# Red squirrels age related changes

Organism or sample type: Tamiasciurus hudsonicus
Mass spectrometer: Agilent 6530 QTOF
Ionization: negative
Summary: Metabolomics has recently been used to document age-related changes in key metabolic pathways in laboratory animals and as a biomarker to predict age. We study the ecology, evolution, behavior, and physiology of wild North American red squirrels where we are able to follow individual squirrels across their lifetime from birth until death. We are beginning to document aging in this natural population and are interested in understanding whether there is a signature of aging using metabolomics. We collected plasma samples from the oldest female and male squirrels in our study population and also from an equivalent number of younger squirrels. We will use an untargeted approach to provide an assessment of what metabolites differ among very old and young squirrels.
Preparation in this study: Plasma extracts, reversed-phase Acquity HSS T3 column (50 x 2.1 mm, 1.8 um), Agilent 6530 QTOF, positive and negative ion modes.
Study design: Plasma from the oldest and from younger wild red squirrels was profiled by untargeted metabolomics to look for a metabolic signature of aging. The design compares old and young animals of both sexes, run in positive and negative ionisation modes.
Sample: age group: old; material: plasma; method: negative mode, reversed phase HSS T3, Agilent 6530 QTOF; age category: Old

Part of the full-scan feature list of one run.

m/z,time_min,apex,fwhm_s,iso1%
309.207,18.87,2.0e3,10,31
351.217,18.87,1.6e3,6,-
134.864,18.87,1.5e3,11,-
407.280,18.87,1.4e3,4,41
503.250,18.90,1.3e3,3,-
627.374,18.90,3.8e3,5,31
379.218,18.90,1.3e3,6,-
134.892,18.92,2.5e3,65,-
213.149,18.96,1.6e3,6,-
217.865,18.97,1.6e3,34,-
331.248,18.98,2.8e3,5,24
578.355,19.00,7.1e3,6,34
266.103,19.02,2.4e3,5,-
475.285,19.03,4.3e3,5,31
311.222,19.04,3.2e3,6,21
289.620,19.04,1.4e3,27,-
639.375,19.05,1.7e3,3,42
201.150,19.05,1.4e3,5,-
594.305,19.06,1.6e3,5,-
609.333,19.07,2.0e3,5,39
627.284,19.08,1.5e3,5,44
413.220,19.10,1.8e3,6,-
173.926,19.10,1.4e3,62,-
371.208,19.11,3.7e3,5,23
242.945,19.11,2.1e3,51,-
241.180,19.11,1.5e3,12,-
233.862,19.13,1.5e3,27,-
134.888,19.15,2.3e3,12,-
275.863,19.15,1.8e3,10,-
190.928,19.16,1.8e3,126,-
556.324,19.16,1.3e3,5,40
273.860,19.17,1.6e3,10,-
235.858,19.17,1.3e3,26,-
387.288,19.21,1.6e3,6,32
343.248,19.23,3.3e3,6,-
219.847,19.23,1.7e3,12,-
329.233,19.27,6.5e3,5,23
239.067,19.28,3.3e3,5,-
134.888,19.29,2.6e3,3,-
219.845,19.34,1.6e3,4,-
315.198,19.34,1.4e3,4,-
331.248,19.35,1.4e3,5,-
429.249,19.35,1.3e3,5,-
257.176,19.36,5.1e3,5,15
257.818,19.36,2.3e3,15,-
134.893,19.37,2.5e3,6,-
982.991,19.39,1.3e3,449,-
173.925,19.40,1.3e3,6,-
549.344,19.41,1.8e3,7,37
537.143,19.42,1.9e3,5,37
573.193,19.42,1.9e3,5,33
474.200,19.42,1.8e3,4,-
465.323,19.42,1.7e3,5,39
495.177,19.43,3.2e3,5,28
875.444,19.43,2.5e3,4,55
241.180,19.43,2.4e3,5,21
134.864,19.43,1.4e3,5,-
475.195,19.44,2.6e3,5,27
399.202,19.45,2.9e3,10,26
315.196,19.46,3.7e3,5,24
551.323,19.46,1.3e3,4,-
251.130,19.48,1.5e3,6,-
429.248,19.48,1.5e3,5,-
251.127,19.49,1.7e3,5,-
333.207,19.50,7.9e3,4,27
496.274,19.50,3.0e3,14,-
134.864,19.50,1.6e3,22,-
430.280,19.52,1.7e3,9,-
375.203,19.53,1.8e3,8,-
219.847,19.53,1.7e3,39,-
257.819,19.54,2.2e3,31,-
627.374,19.55,1.8e3,5,-
578.309,19.55,1.4e3,5,33
630.328,19.55,1.4e3,4,31
313.238,19.56,2.5e3,8,27
625.356,19.56,1.3e3,6,43
242.946,19.57,2.1e3,7,-
287.612,19.57,1.9e3,55,-
498.289,19.58,4.0e3,13,-
546.296,19.58,1.9e3,4,-
335.222,19.59,4.5e3,5,17
311.222,19.59,3.5e3,8,23
497.344,19.59,1.7e3,5,-
280.622,19.60,1.7e3,87,-
499.292,19.60,1.5e3,10,34
242.945,19.61,2.0e3,20,-
215.165,19.62,8.3e3,4,14
580.323,19.65,2.1e3,6,36
242.948,19.65,1.8e3,6,-
136.891,19.65,1.3e3,8,-
568.281,19.66,1.3e3,6,-
578.310,19.67,6.8e3,5,32
333.206,19.69,2.4e3,6,-
571.331,19.70,4.5e3,10,38
995.664,19.70,1.3e3,4,81
627.374,19.75,1.5e3,5,38
604.326,19.76,1.9e3,5,-
523.328,19.79,4.6e3,5,29
513.300,19.79,1.6e3,5,49
235.858,19.79,1.4e3,41,-
375.203,19.80,3.3e3,10,22
524.329,19.80,1.4e3,6,-
243.197,19.80,5.6e3,5,17
287.222,19.80,1.6e3,9,25
479.191,19.82,1.5e3,5,-
265.853,19.85,1.6e3,20,-
239.165,19.86,6.9e3,5,18
233.154,19.86,5.2e3,5,23
351.088,19.86,3.6e3,5,26
313.238,19.86,2.4e3,11,-
277.143,19.86,1.3e3,6,-
578.309,19.87,7.5e3,6,36
568.282,19.87,1.5e3,7,38
219.849,19.87,1.3e3,6,-
604.327,19.89,1.8e3,5,44
215.869,19.91,2.1e3,34,-
327.217,19.92,1.5e3,13,30
490.258,19.92,1.3e3,7,-
174.956,19.93,7.5e3,747,-
484.247,19.93,3.8e3,14,41
180.973,19.95,2.8e3,155,-
241.180,19.95,1.3e3,6,-
267.196,19.95,1.6e3,5,-
621.362,19.96,2.0e3,5,-
110.976,19.97,1.7e3,101,-
277.178,19.98,6.8e3,4,22
183.139,19.98,1.6e3,6,-
418.263,19.99,2.0e3,6,-
570.297,19.99,2.0e3,3,-
602.312,19.99,1.4e3,5,49
383.186,20.00,1.7e3,6,27
596.320,20.00,1.4e3,6,-
663.486,20.01,2.2e3,4,37
415.195,20.02,7.1e3,5,22
405.166,20.02,2.4e3,5,-
614.233,20.02,1.7e3,6,45
301.091,20.02,1.4e3,7,-
651.486,20.03,6.1e3,4,42
604.204,20.03,4.5e3,6,41
640.181,20.03,2.4e3,6,42
611.294,20.03,2.4e3,6,45
242.947,20.03,2.2e3,10,-
542.334,20.03,2.1e3,6,49
239.127,20.03,1.9e3,4,21
614.239,20.03,1.8e3,4,42
171.138,20.03,1.6e3,5,-
300.067,20.03,1.6e3,7,-
301.096,20.03,1.3e3,5,-
315.253,20.04,2.6e3,6,28
624.262,20.05,1.9e3,6,53
981.666,20.05,1.6e3,4,53
492.272,20.06,1.3e3,6,39
495.261,20.07,1.3e3,7,-
578.310,20.11,3.2e3,5,35
209.834,20.13,1.4e3,23,-
377.196,20.14,3.4e3,4,26
367.168,20.14,1.3e3,4,-
345.183,20.15,3.1e3,5,24
287.220,20.15,1.5e3,5,-
145.928,20.15,1.4e3,123,-
267.850,20.16,1.4e3,29,-
136.893,20.17,1.4e3,45,-
634.265,20.18,1.5e3,10,44
566.277,20.19,8.1e3,10,28
134.864,20.19,1.4e3,4,-
265.853,20.19,1.4e3,37,-
556.251,20.20,2.7e3,10,32
233.862,20.20,2.1e3,64,-
257.819,20.20,2.0e3,52,-
487.337,20.20,1.6e3,4,-
499.491,20.20,1.3e3,4,-
279.867,20.20,1.6e3,13,-
215.869,20.21,2.0e3,25,-
257.175,20.21,1.6e3,5,-
391.286,20.23,7.8e3,5,31
277.145,20.23,4.8e3,5,17
235.858,20.23,1.4e3,56,-
335.222,20.24,1.8e3,4,-
379.212,20.25,2.2e3,6,-
267.195,20.26,1.8e3,3,-
271.835,20.26,1.5e3,24,-
269.839,20.27,1.9e3,59,-
482.293,20.28,1.3e3,13,-
471.256,20.29,2.6e3,6,36
580.325,20.30,2.9e3,5,54
267.196,20.30,1.5e3,5,-
243.196,20.30,2.6e3,5,-
604.325,20.30,1.4e3,5,38
163.897,20.31,2.8e3,199,-
280.622,20.31,1.9e3,67,-
487.336,20.33,1.3e3,5,43
242.946,20.34,2.0e3,39,-
596.318,20.34,1.8e3,7,38
161.045,20.34,1.4e3,107,-
215.165,20.35,2.5e3,5,20
283.191,20.35,2.5e3,5,20
413.224,20.35,1.9e3,5,29
288.620,20.38,7.0e3,214,-
397.222,20.39,3.1e3,4,-
447.260,20.39,1.7e3,5,-
